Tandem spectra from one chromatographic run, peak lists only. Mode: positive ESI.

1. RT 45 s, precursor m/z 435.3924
89.0612:40
154.1192:100
171.1486:100

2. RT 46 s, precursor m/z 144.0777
43.0165:33
56.0540:33
74.0253:67
75.0626:33
84.0482:67
112.0189:33
115.0448:33
115.0599:33
116.0493:33
116.0569:33
142.0676:33
144.0762:100

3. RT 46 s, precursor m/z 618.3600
74.0591:5
116.0675:9
133.1021:37
134.0815:100
149.0967:5
171.0992:14
189.1053:5
485.2597:9
485.2999:5

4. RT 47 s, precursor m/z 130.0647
51.0203:9
72.0426:4
77.0368:100
101.0332:4
102.0471:6
103.0560:55
128.0475:24
130.0685:76

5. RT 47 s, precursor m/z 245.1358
41.0380:33
55.0558:67
57.0685:33
72.0724:33
81.0683:33
83.0822:33
87.0387:33
107.0846:33
115.0358:33
130.0621:67
132.0472:67
146.0564:33
157.0729:33
158.0572:100

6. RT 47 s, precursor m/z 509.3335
134.0766:25
376.2427:100
376.2917:25
509.3276:25

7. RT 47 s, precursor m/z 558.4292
256.2424:20
256.2649:40
399.0181:20
558.4302:100

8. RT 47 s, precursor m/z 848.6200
133.0811:33
353.2168:33
635.3619:100
635.3832:33
635.4150:33

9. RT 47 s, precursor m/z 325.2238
57.0324:100
75.0442:33
79.0514:33
81.0644:33
89.0560:33
119.0873:67
123.0765:67
131.0848:67
135.1133:67
154.1244:67
181.1611:67
189.1340:67
263.2012:67
284.2776:67

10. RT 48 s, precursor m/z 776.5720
89.0586:100
133.0760:50
385.2439:50
385.2770:100
591.3338:100
591.3816:100
759.4983:50
759.5525:100

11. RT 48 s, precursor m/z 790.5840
89.0613:9
133.0825:19
177.0988:9
184.0684:28
591.3030:9
591.3372:28
591.3918:19
649.5224:19
649.5439:19
773.5585:19
790.5940:100

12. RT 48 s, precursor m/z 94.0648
51.0213:25
51.0283:25
53.0372:25
77.0416:75
78.0278:25
78.0340:50
79.0389:50
92.0512:25
94.0669:100

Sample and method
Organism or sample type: Homo sapiens
Mass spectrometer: ABI Sciex 6600 TripleTOF
Study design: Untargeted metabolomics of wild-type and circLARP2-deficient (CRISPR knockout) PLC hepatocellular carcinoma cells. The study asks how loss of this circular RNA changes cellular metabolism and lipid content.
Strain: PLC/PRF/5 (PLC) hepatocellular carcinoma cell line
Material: Cultured cells
Genotype: wild type
This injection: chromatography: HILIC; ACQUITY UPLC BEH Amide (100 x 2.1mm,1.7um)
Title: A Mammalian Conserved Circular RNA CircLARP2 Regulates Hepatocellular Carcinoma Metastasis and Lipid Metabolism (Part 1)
